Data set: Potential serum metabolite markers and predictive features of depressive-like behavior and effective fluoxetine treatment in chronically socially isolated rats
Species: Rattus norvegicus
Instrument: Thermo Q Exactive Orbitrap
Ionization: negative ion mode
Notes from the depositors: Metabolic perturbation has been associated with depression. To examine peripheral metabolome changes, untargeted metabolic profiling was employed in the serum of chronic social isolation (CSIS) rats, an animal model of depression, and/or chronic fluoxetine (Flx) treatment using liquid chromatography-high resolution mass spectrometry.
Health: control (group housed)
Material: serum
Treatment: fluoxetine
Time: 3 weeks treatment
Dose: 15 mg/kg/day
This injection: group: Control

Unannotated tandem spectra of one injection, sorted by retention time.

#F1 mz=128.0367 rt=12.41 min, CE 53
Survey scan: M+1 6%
major (20-100%): 63.911, 72.096, 91.974, 128.036

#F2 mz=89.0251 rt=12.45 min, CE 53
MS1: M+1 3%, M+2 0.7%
major (20-100%): 89.025
minor (0-20%): 71.014, 87.009

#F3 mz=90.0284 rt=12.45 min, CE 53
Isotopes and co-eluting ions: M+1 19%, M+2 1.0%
major (20-100%): 90.028
minor (0-20%): 51.920, 55.997, 66.964

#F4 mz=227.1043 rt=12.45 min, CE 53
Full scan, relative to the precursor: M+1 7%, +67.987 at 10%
major (20-100%): 144.407, 162.359, 227.105

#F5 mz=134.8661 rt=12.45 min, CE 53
major (20-100%): 75.009, 134.867
minor (0-20%): 59.014, 71.014, 90.862

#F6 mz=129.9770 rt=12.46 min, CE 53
major (20-100%): 61.988, 80.473, 89.327, 91.977, 119.452

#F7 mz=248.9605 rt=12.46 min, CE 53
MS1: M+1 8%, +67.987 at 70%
major (20-100%): 53.309, 57.866, 61.919, 67.310, 71.816, 81.381, 84.153

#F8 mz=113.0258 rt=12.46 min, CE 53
major (20-100%): 68.996, 85.030
minor (0-20%): 64.011, 84.991

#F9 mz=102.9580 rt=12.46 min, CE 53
major (20-100%): 57.034, 59.014, 61.026, 73.030, 91.974

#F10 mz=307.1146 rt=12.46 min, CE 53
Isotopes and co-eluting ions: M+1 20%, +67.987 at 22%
major (20-100%): 91.975, 101.128, 118.048, 145.063

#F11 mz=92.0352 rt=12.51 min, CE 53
major (20-100%): 92.035
minor (0-20%): 51.407, 60.315, 67.090, 71.052

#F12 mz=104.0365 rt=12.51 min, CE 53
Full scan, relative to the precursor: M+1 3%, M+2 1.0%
major (20-100%): 72.009, 74.025, 104.037
minor (0-20%): 60.036, 62.048

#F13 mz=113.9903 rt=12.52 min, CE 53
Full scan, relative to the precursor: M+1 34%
major (20-100%): 53.978, 57.463, 60.304, 61.844, 74.022, 97.197, 98.412

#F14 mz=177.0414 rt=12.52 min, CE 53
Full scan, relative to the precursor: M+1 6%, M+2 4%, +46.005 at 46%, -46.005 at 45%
major (20-100%): 58.828, 81.675, 88.784, 94.243, 103.757, 124.969, 127.475, 139.185

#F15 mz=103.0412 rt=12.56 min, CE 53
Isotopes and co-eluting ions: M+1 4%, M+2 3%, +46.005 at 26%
major (20-100%): 52.970, 57.034, 59.014, 73.030, 98.958, 103.041

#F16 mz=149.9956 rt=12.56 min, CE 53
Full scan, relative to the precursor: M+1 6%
major (20-100%): 57.327, 75.686, 79.283, 122.380, 145.742

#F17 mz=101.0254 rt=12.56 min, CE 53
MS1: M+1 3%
major (20-100%): 50.097, 50.476, 55.455, 59.014, 61.774, 73.030, 73.769, 101.025

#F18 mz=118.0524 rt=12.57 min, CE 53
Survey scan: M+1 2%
major (20-100%): 72.009, 74.025, 118.052
minor (0-20%): 72.055

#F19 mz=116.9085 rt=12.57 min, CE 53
major (20-100%): 56.003, 59.014, 99.927, 101.024

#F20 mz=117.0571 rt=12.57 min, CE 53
major (20-100%): 73.029, 99.927, 117.057

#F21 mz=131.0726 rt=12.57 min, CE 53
major (20-100%): 75.001, 85.067, 113.037, 114.021, 131.073

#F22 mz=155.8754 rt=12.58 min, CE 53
major (20-100%): 57.976, 155.875
minor (0-20%): 54.720, 59.323, 60.248, 95.719

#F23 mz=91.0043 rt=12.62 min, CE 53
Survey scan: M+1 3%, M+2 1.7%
major (20-100%): 65.971, 67.474

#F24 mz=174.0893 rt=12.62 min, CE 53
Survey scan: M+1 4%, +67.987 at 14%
major (20-100%): 61.988, 131.084
minor (0-20%): 109.058, 125.954

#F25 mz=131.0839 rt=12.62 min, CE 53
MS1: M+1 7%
major (20-100%): 131.084
minor (0-20%): 85.067, 91.976, 94.967, 110.979, 113.037, 114.021

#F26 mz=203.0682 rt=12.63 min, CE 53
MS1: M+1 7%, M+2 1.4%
major (20-100%): 58.539, 64.317, 66.392, 74.025, 97.357, 104.595, 129.040, 186.061, 196.527

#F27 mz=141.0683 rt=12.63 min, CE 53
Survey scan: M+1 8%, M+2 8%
major (20-100%): 79.103, 82.030, 91.973, 141.068

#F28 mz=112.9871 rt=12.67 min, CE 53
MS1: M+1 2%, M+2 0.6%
major (20-100%): 68.996, 85.030
minor (0-20%): 56.076, 112.987

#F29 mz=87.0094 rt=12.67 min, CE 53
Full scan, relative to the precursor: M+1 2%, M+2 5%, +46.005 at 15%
major (20-100%): 57.220, 74.121, 80.227, 87.009
minor (0-20%): 52.619, 57.070, 57.134

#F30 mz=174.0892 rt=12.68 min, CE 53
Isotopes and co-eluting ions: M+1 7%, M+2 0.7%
major (20-100%): 131.084, 132.088
minor (0-20%): 51.423, 53.193, 53.428, 70.368, 74.025, 74.147, 81.800
